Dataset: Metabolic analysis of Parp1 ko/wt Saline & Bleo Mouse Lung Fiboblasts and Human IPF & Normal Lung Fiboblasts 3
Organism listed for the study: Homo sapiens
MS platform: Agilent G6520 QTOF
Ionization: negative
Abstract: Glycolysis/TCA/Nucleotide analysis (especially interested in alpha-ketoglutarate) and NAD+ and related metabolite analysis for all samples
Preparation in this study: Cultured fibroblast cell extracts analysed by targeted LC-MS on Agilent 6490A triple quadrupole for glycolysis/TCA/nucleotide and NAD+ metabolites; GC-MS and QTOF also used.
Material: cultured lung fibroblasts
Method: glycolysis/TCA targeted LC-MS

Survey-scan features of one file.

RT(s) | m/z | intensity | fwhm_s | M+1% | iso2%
761 | 198.971 | 1.3e3 | 34 | - | -
761 | 143.021 | 1.2e3 | 75 | - | -
761 | 468.943 | 8.1e2 | 41 | - | -
761 | 320.887 | 5.6e2 | 7 | - | -
762 | 469.025 | 1.3e3 | 45 | - | -
762 | 257.040 | 8.9e2 | 14 | - | -
762 | 364.977 | 6.4e2 | 34 | - | -
763 | 193.054 | 8.7e2 | 18 | - | -
763 | 755.982 | 8.3e2 | 72 | - | -
763 | 224.022 | 7.1e2 | 29 | - | -
763 | 286.909 | 6.8e2 | 25 | - | -
763 | 388.935 | 6.5e2 | 19 | - | -
764 | 444.978 | 1.0e3 | 55 | - | -
764 | 174.107 | 8.4e2 | 15 | - | -
764 | 364.892 | 7.1e2 | 27 | - | -
764 | 388.941 | 6.2e2 | 17 | - | -
765 | 235.177 | 7.6e2 | 38 | - | -
765 | 154.062 | 6.7e2 | 34 | - | -
766 | 171.139 | 9.4e2 | 10 | - | -
766 | 258.846 | 8.9e2 | 13 | - | -
766 | 282.891 | 6.2e2 | 17 | - | -
767 | 281.247 | 1.1e3 | 79 | - | -
767 | 340.930 | 8.9e2 | 11 | - | -
767 | 492.985 | 8.9e2 | 34 | - | -
767 | 171.101 | 8.6e2 | 48 | - | -
767 | 135.031 | 6.9e2 | 8 | - | -
767 | 856.988 | 5.8e2 | 13 | - | -
767 | 550.945 | 5.8e2 | 50 | - | -
767 | 526.981 | 5.7e2 | 19 | - | -
767 | 958.245 | 5.6e2 | 7 | - | -
768 | 296.925 | 7.4e2 | 27 | - | -
768 | 322.966 | 7.2e2 | 39 | - | -
768 | 1007.993 | 5.8e2 | 8 | - | -
769 | 338.934 | 1.0e3 | 49 | - | -
769 | 468.946 | 6.4e2 | 38 | - | -
770 | 261.059 | 9.5e2 | 20 | - | -
770 | 280.132 | 7.3e2 | 16 | - | -
770 | 378.928 | 5.7e2 | 10 | - | -
771 | 253.213 | 9.4e2 | 6 | - | -
771 | 238.965 | 6.2e2 | 6 | - | -
772 | 402.975 | 8.8e2 | 26 | - | -
773 | 693.969 | 5.8e2 | 21 | - | -
774 | 231.061 | 8.3e2 | 29 | - | -
774 | 256.929 | 7.2e2 | 14 | - | -
774 | 338.849 | 6.9e2 | 4 | - | -
775 | 284.269 | 1.1e3 | 23 | - | -
775 | 280.895 | 9.9e2 | 11 | - | -
775 | 121.030 | 9.5e2 | 64 | - | -
775 | 282.968 | 5.6e2 | 9 | - | -
776 | 959.984 | 1.6e3 | 11 | - | -
776 | 492.990 | 6.9e2 | 9 | - | -
776 | 982.394 | 6.2e2 | 10 | - | -
779 | 362.900 | 7.7e2 | 9 | - | -
779 | 693.970 | 6.1e2 | 39 | - | -
780 | 337.234 | 6.7e2 | 36 | - | -
780 | 158.082 | 5.6e2 | 19 | - | -
781 | 258.849 | 1.1e3 | 11 | - | -
782 | 247.037 | 1.5e3 | 25 | - | -
782 | 127.003 | 7.9e2 | 20 | - | -
782 | 272.119 | 7.2e2 | 6 | - | -
782 | 246.899 | 6.0e2 | 9 | - | -
783 | 984.011 | 1.1e3 | 24 | - | -
783 | 241.218 | 8.7e2 | 8 | - | -
783 | 1063.019 | 6.8e2 | 23 | - | -
784 | 273.124 | 1.3e3 | 6 | - | -
785 | 328.984 | 1.6e3 | 12 | - | -
785 | 281.250 | 9.0e2 | 18 | - | -
785 | 368.973 | 7.2e2 | 14 | - | -
786 | 129.091 | 7.9e2 | 9 | - | -
787 | 978.985 | 7.0e2 | 12 | - | -
787 | 362.894 | 6.6e2 | 23 | - | -
788 | 222.935 | 1.6e3 | 48 | - | -
789 | 222.936 | 1.5e3 | 8 | - | -
789 | 204.970 | 6.3e2 | 18 | - | -
789 | 282.892 | 5.8e2 | 13 | - | -
790 | 257.044 | 7.3e2 | 40 | - | -
790 | 316.805 | 7.2e2 | 37 | - | -
790 | 224.933 | 5.8e2 | 15 | - | -
790 | 882.020 | 5.6e2 | 11 | - | -
793 | 308.096 | 1.4e3 | 15 | - | -
793 | 262.934 | 7.2e2 | 21 | - | -
794 | 171.101 | 1.0e3 | 10 | - | -
794 | 198.968 | 1.0e3 | 39 | - | -
794 | 238.887 | 7.8e2 | 25 | - | -
795 | 258.845 | 1.1e3 | 5 | - | -
795 | 183.005 | 5.9e2 | 13 | - | -
796 | 256.850 | 1.1e3 | 96 | - | -
796 | 279.231 | 6.6e2 | 26 | - | -
797 | 261.057 | 8.3e2 | 11 | - | -
798 | 959.973 | 1.0e3 | 23 | - | -
798 | 204.969 | 8.3e2 | 6 | - | -
798 | 152.883 | 5.8e2 | 35 | - | -
798 | 118.050 | 5.8e2 | 6 | - | -
798 | 709.938 | 5.7e2 | 14 | - | -
798 | 298.840 | 5.6e2 | 49 | - | -
799 | 1033.978 | 9.4e2 | 17 | - | -
799 | 94.980 | 6.8e2 | 35 | - | -
800 | 328.981 | 1.2e3 | 11 | - | -
800 | 188.938 | 9.9e2 | 40 | - | -
800 | 180.925 | 8.4e2 | 16 | - | -
800 | 410.983 | 6.9e2 | 14 | - | -
800 | 286.970 | 6.6e2 | 52 | - | -
800 | 129.090 | 6.5e2 | 11 | - | -
801 | 285.099 | 1.1e3 | 96 | - | -
801 | 238.884 | 8.9e2 | 10 | - | -
802 | 299.003 | 1.3e3 | 15 | - | -
802 | 253.212 | 6.8e2 | 13 | - | -
803 | 284.267 | 1.1e3 | 28 | - | -
803 | 258.985 | 9.8e2 | 55 | - | -
803 | 304.855 | 8.6e2 | 39 | - | -
803 | 192.956 | 5.8e2 | 15 | - | -
804 | 274.126 | 1.1e3 | 16 | - | -
804 | 176.044 | 1.1e3 | 65 | - | -
804 | 258.847 | 1.1e3 | 16 | - | -
804 | 246.896 | 9.3e2 | 33 | - | -
804 | 386.938 | 6.6e2 | 17 | - | -
805 | 193.053 | 8.5e2 | 37 | - | -
805 | 286.906 | 7.5e2 | 14 | - | -
806 | 280.893 | 6.6e2 | 36 | - | -
807 | 256.849 | 1.0e3 | 20 | - | -
809 | 174.991 | 6.3e2 | 8 | - | -
809 | 164.975 | 6.1e2 | 16 | - | -
810 | 304.936 | 1.0e3 | 19 | - | -
810 | 204.970 | 8.3e2 | 24 | - | -
810 | 208.071 | 5.6e2 | 24 | - | -
811 | 131.083 | 8.0e2 | 4 | - | -
812 | 238.886 | 8.4e2 | 34 | - | -
812 | 240.879 | 5.9e2 | 19 | - | -
813 | 286.903 | 6.9e2 | 7 | - | -
813 | 262.929 | 5.9e2 | 7 | - | -
814 | 254.959 | 8.4e2 | 39 | - | -
815 | 198.892 | 1.3e3 | 56 | - | -
815 | 227.200 | 8.8e2 | 38 | - | -
815 | 273.627 | 7.9e2 | 6 | - | -
815 | 882.020 | 6.5e2 | 36 | - | -
816 | 827.985 | 1.6e3 | 154 | - | -
816 | 1176.234 | 1.6e3 | 10 | - | -
816 | 959.985 | 1.3e3 | 15 | - | -
816 | 345.013 | 1.2e3 | 10 | - | -
816 | 581.956 | 1.2e3 | 22 | - | -
816 | 131.081 | 8.9e2 | 18 | - | -
816 | 940.001 | 7.4e2 | 21 | - | -
816 | 1046.001 | 6.5e2 | 11 | - | -
816 | 989.021 | 5.7e2 | 9 | - | -
817 | 304.852 | 7.5e2 | 8 | - | -
817 | 208.069 | 6.2e2 | 28 | - | -
817 | 230.915 | 5.9e2 | 19 | - | -
818 | 258.845 | 8.1e2 | 17 | - | -
818 | 314.808 | 5.6e2 | 20 | - | -
819 | 152.880 | 5.6e2 | 14 | - | -
821 | 200.889 | 8.3e2 | 25 | - | -
824 | 193.049 | 9.6e2 | 14 | - | -
824 | 171.099 | 7.1e2 | 11 | - | -
824 | 235.179 | 7.0e2 | 26 | - | -
824 | 856.981 | 7.0e2 | 39 | - | -
824 | 337.230 | 6.9e2 | 4 | - | -
826 | 728.989 | 6.9e2 | 24 | - | -
827 | 280.976 | 8.5e2 | 12 | - | -
828 | 709.941 | 5.9e2 | 48 | - | -
829 | 283.068 | 1.2e3 | 16 | - | -
831 | 328.985 | 5.9e2 | 9 | - | -
832 | 143.107 | 9.7e2 | 32 | - | -
833 | 203.055 | 1.5e3 | 42 | - | -
833 | 299.001 | 7.5e2 | 19 | - | -
833 | 194.950 | 6.1e2 | 8 | - | -
834 | 285.101 | 1.1e3 | 5 | - | -
834 | 121.031 | 9.2e2 | 43 | - | -
835 | 150.885 | 8.1e2 | 62 | - | -
837 | 253.216 | 7.7e2 | 75 | - | -
837 | 299.006 | 7.1e2 | 11 | - | -
837 | 978.976 | 6.6e2 | 75 | - | -
838 | 205.054 | 5.8e2 | 36 | - | -
839 | 241.217 | 1.0e3 | 103 | - | -
839 | 581.958 | 7.2e2 | 19 | - | -
839 | 200.888 | 6.5e2 | 24 | - | -
840 | 193.053 | 8.5e2 | 41 | - | -
840 | 345.012 | 7.2e2 | 15 | - | -
841 | 176.046 | 6.2e2 | 6 | - | -
841 | 129.089 | 5.9e2 | 25 | - | -
841 | 856.973 | 5.6e2 | 7 | - | -
842 | 333.060 | 1.3e3 | 20 | - | -
842 | 246.980 | 9.0e2 | 18 | - | -
842 | 146.099 | 8.3e2 | 31 | - | -
842 | 152.882 | 7.7e2 | 29 | - | -
843 | 230.919 | 5.9e2 | 19 | - | -
844 | 305.022 | 1.2e3 | 12 | - | -
846 | 176.044 | 8.3e2 | 18 | - | -
848 | 235.179 | 7.9e2 | 31 | - | -
848 | 581.952 | 7.2e2 | 8 | - | -
848 | 174.988 | 6.5e2 | 17 | - | -
848 | 187.095 | 5.7e2 | 12 | - | -
848 | 274.052 | 5.6e2 | 17 | - | -
849 | 256.851 | 8.7e2 | 14 | - | -
849 | 192.958 | 5.9e2 | 30 | - | -
851 | 208.069 | 5.7e2 | 7 | - | -
854 | 284.267 | 1.3e3 | 55 | - | -
854 | 181.007 | 9.7e2 | 23 | - | -
854 | 227.198 | 6.9e2 | 8 | - | -
855 | 171.137 | 1.4e3 | 70 | - | -
855 | 325.016 | 9.2e2 | 46 | - | -
856 | 241.214 | 9.7e2 | 18 | - | -
856 | 288.907 | 9.0e2 | 37 | - | -
856 | 958.237 | 5.6e2 | 11 | - | -
857 | 146.102 | 7.6e2 | 10 | - | -
858 | 143.021 | 5.7e2 | 32 | - | -
859 | 208.934 | 1.6e3 | 42 | - | -
859 | 978.976 | 7.0e2 | 107 | - | -
860 | 581.952 | 9.5e2 | 8 | - | -
860 | 856.982 | 9.4e2 | 20 | - | -
860 | 1010.024 | 7.3e2 | 34 | - | -
860 | 1007.986 | 5.9e2 | 23 | - | -
861 | 387.023 | 1.1e3 | 4 | - | -
861 | 299.006 | 9.1e2 | 12 | - | -
861 | 1063.022 | 7.9e2 | 19 | - | -
861 | 882.022 | 7.3e2 | 57 | - | -
861 | 728.997 | 6.0e2 | 36 | - | -
861 | 234.927 | 5.9e2 | 14 | - | -
861 | 152.881 | 5.8e2 | 14 | - | -
862 | 258.846 | 9.2e2 | 15 | - | -
862 | 856.975 | 8.3e2 | 23 | - | -
862 | 246.893 | 6.5e2 | 10 | - | -
862 | 227.201 | 6.0e2 | 9 | - | -
862 | 199.170 | 5.9e2 | 21 | - | -
863 | 145.058 | 7.1e2 | 18 | - | -
863 | 198.964 | 6.5e2 | 12 | - | -
864 | 143.105 | 9.6e2 | 7 | - | -
864 | 174.991 | 7.0e2 | 8 | - | -
865 | 281.248 | 1.3e3 | 73 | - | -
865 | 259.111 | 7.1e2 | 17 | - | -
867 | 984.004 | 1.3e3 | 48 | - | -
867 | 1005.970 | 1.1e3 | 149 | - | -
867 | 345.014 | 7.3e2 | 5 | - | -
868 | 115.004 | 8.5e2 | 8 | - | -
869 | 213.966 | 1.0e3 | 11 | - | -
870 | 261.060 | 1.0e3 | 5 | - | -
870 | 210.930 | 9.2e2 | 38 | - | -
870 | 269.928 | 8.7e2 | 9 | - | -
871 | 134.895 | 1.5e3 | 59 | - | -
871 | 331.010 | 6.6e2 | 5 | - | -
872 | 115.003 | 1.5e3 | 19 | - | -
872 | 236.014 | 6.6e2 | 15 | - | -
872 | 214.034 | 5.9e2 | 5 | - | -
873 | 191.985 | 1.2e3 | 16 | - | -
874 | 249.034 | 1.6e3 | 15 | - | -
874 | 261.056 | 1.2e3 | 8 | - | -
874 | 309.032 | 5.8e2 | 12 | - | -
874 | 114.020 | 5.7e2 | 13 | - | -
875 | 284.268 | 9.7e2 | 8 | - | -
875 | 402.986 | 6.6e2 | 6 | - | -
875 | 253.215 | 6.3e2 | 14 | - | -
876 | 130.086 | 1.3e3 | 105 | - | -
876 | 274.049 | 5.9e2 | 7 | - | -
877 | 345.030 | 1.4e3 | 9 | - | -
877 | 285.942 | 5.9e2 | 36 | - | -
878 | 88.040 | 1.3e3 | 12 | - | -
879 | 227.197 | 7.5e2 | 6 | - | -
879 | 241.957 | 7.5e2 | 10 | - | -
880 | 283.947 | 7.8e2 | 21 | - | -
880 | 142.019 | 7.3e2 | 30 | - | -
880 | 174.990 | 6.6e2 | 9 | - | -
881 | 417.001 | 1.4e3 | 26 | - | -
881 | 285.099 | 9.3e2 | 111 | - | -
881 | 982.305 | 8.5e2 | 14 | - | -
881 | 299.004 | 6.5e2 | 6 | - | -
882 | 115.073 | 9.1e2 | 10 | - | -
882 | 514.062 | 6.7e2 | 12 | - | -
883 | 1063.018 | 6.1e2 | 28 | - | -
884 | 208.019 | 8.5e2 | 30 | - | -
884 | 174.992 | 6.3e2 | 9 | - | -
885 | 550.060 | 1.1e3 | 16 | - | -
886 | 542.057 | 6.2e2 | 20 | - | -
887 | 544.050 | 7.2e2 | 17 | - | -
888 | 375.016 | 1.6e3 | 21 | - | -
888 | 1044.135 | 5.8e2 | 16 | - | -
888 | 210.996 | 5.8e2 | 5 | - | -
889 | 832.138 | 1.0e3 | 16 | - | -
889 | 562.031 | 9.5e2 | 17 | - | -
889 | 134.896 | 7.6e2 | 6 | - | -
889 | 1022.156 | 6.5e2 | 11 | - | -
889 | 168.145 | 5.6e2 | 24 | - | -
890 | 576.029 | 9.5e2 | 20 | - | -
890 | 911.073 | 8.3e2 | 18 | - | -
890 | 129.087 | 7.1e2 | 21 | - | -
892 | 184.000 | 1.1e3 | 27 | - | -
892 | 755.983 | 9.8e2 | 68 | - | -
892 | 299.005 | 8.4e2 | 13 | - | -
892 | 143.105 | 8.4e2 | 9 | - | -
893 | 143.107 | 9.2e2 | 62 | - | -
893 | 219.978 | 6.7e2 | 21 | - | -
896 | 205.007 | 1.1e3 | 32 | - | -
896 | 121.030 | 7.3e2 | 35 | - | -
896 | 1007.998 | 5.9e2 | 54 | - | -
897 | 780.026 | 1.5e3 | 383 | - | -
897 | 261.061 | 9.5e2 | 17 | - | -
898 | 241.960 | 8.0e2 | 23 | - | -
898 | 223.021 | 5.8e2 | 21 | - | -
899 | 171.101 | 7.4e2 | 71 | - | -
899 | 173.101 | 6.9e2 | 18 | - | -
902 | 249.032 | 1.5e3 | 10 | - | -
902 | 134.894 | 1.4e3 | 48 | - | -
902 | 193.053 | 6.3e2 | 15 | - | -
902 | 181.008 | 6.3e2 | 26 | - | -
903 | 281.247 | 1.3e3 | 59 | - | -
904 | 1007.983 | 5.7e2 | 6 | - | -
904 | 283.943 | 5.7e2 | 14 | - | -
905 | 983.998 | 1.3e3 | 31 | - | -
905 | 959.979 | 1.3e3 | 61 | - | -
906 | 243.041 | 1.4e3 | 14 | - | -
906 | 152.938 | 7.9e2 | 34 | - | -
906 | 152.883 | 5.6e2 | 8 | - | -
907 | 227.200 | 8.1e2 | 20 | - | -
907 | 192.955 | 6.1e2 | 13 | - | -
909 | 199.169 | 5.7e2 | 38 | - | -
911 | 210.931 | 1.3e3 | 14 | - | -
911 | 288.910 | 1.1e3 | 5 | - | -
912 | 176.983 | 1.5e3 | 59 | - | -
912 | 284.267 | 1.2e3 | 27 | - | -
912 | 984.008 | 1.1e3 | 24 | - | -
912 | 299.004 | 6.6e2 | 11 | - | -
913 | 261.058 | 1.5e3 | 10 | - | -
913 | 1031.014 | 1.4e3 | 821 | - | -
913 | 173.104 | 7.1e2 | 16 | - | -
913 | 250.037 | 5.6e2 | 6 | - | -
914 | 250.979 | 5.7e2 | 6 | - | -
916 | 182.052 | 6.6e2 | 10 | - | -
916 | 192.959 | 6.5e2 | 6 | - | -
916 | 169.043 | 6.3e2 | 19 | - | -
916 | 187.096 | 5.6e2 | 15 | - | -
917 | 1063.014 | 6.1e2 | 17 | - | -
917 | 339.031 | 5.8e2 | 14 | - | -
918 | 210.929 | 1.4e3 | 6 | - | -
919 | 248.043 | 8.9e2 | 33 | - | -
919 | 223.021 | 5.9e2 | 32 | - | -
919 | 279.231 | 5.6e2 | 11 | - | -
920 | 122.983 | 7.4e2 | 13 | - | -
921 | 857.974 | 1.2e3 | 163 | - | -
921 | 92.928 | 9.5e2 | 47 | - | -
921 | 182.058 | 8.8e2 | 21 | - | -
921 | 755.989 | 7.3e2 | 7 | - | -
921 | 1007.992 | 5.6e2 | 28 | - | -
923 | 220.032 | 8.2e2 | 23 | - | -
923 | 116.071 | 7.2e2 | 54 | - | -
924 | 96.969 | 8.5e2 | 19 | - | -
925 | 288.907 | 1.0e3 | 21 | - | -
925 | 581.956 | 6.6e2 | 36 | - | -
926 | 274.049 | 9.4e2 | 29 | - | -
927 | 136.890 | 6.5e2 | 9 | - | -
927 | 728.993 | 5.7e2 | 62 | - | -
928 | 173.100 | 5.7e2 | 11 | - | -
930 | 244.058 | 5.8e2 | 11 | - | -
931 | 269.247 | 6.1e2 | 10 | - | -
933 | 176.044 | 7.3e2 | 81 | - | -
933 | 171.100 | 6.6e2 | 18 | - | -
934 | 1010.023 | 6.9e2 | 74 | - | -
934 | 174.991 | 6.9e2 | 20 | - | -
937 | 193.051 | 6.6e2 | 30 | - | -
938 | 176.981 | 9.1e2 | 9 | - | -
938 | 345.085 | 6.8e2 | 15 | - | -
938 | 235.180 | 6.0e2 | 42 | - | -
938 | 276.048 | 5.6e2 | 9 | - | -
939 | 288.910 | 1.1e3 | 14 | - | -
939 | 197.806 | 9.0e2 | 81 | - | -
939 | 121.032 | 7.4e2 | 27 | - | -
939 | 292.887 | 6.3e2 | 7 | - | -
940 | 245.114 | 5.7e2 | 17 | - | -
941 | 195.807 | 6.0e2 | 20 | - | -
943 | 121.029 | 7.1e2 | 14 | - | -
943 | 250.980 | 6.9e2 | 24 | - | -
944 | 234.921 | 8.7e2 | 56 | - | -
944 | 248.045 | 7.3e2 | 12 | - | -
944 | 136.890 | 5.8e2 | 19 | - | -
945 | 325.017 | 1.2e3 | 55 | - | -
945 | 345.088 | 8.7e2 | 39 | - | -
946 | 487.283 | 1.0e3 | 45 | - | -
946 | 150.938 | 6.5e2 | 14 | - | -
947 | 176.046 | 7.4e2 | 7 | - | -
947 | 192.958 | 6.2e2 | 25 | - | -
950 | 142.021 | 7.1e2 | 24 | - | -
951 | 299.002 | 8.0e2 | 39 | - | -
951 | 209.934 | 5.7e2 | 39 | - | -
953 | 303.012 | 1.1e3 | 12 | - | -
953 | 281.030 | 8.9e2 | 5 | - | -
953 | 982.446 | 6.4e2 | 8 | - | -
954 | 296.086 | 9.8e2 | 10 | - | -
954 | 281.251 | 8.0e2 | 8 | - | -
954 | 387.119 | 6.4e2 | 6 | - | -
956 | 199.967 | 1.2e3 | 14 | - | -
956 | 289.119 | 1.1e3 | 12 | - | -
956 | 274.050 | 8.2e2 | 13 | - | -
956 | 116.074 | 6.4e2 | 6 | - | -
956 | 213.942 | 5.6e2 | 14 | - | -
957 | 1176.223 | 7.1e2 | 12 | - | -
957 | 195.811 | 5.7e2 | 39 | - | -
959 | 235.181 | 7.5e2 | 9 | - | -
959 | 242.080 | 5.9e2 | 12 | - | -
961 | 984.005 | 1.2e3 | 74 | - | -
961 | 154.026 | 1.1e3 | 15 | - | -
961 | 1063.022 | 8.0e2 | 64 | - | -
961 | 241.059 | 6.1e2 | 11 | - | -
963 | 288.907 | 1.6e3 | 43 | - | -
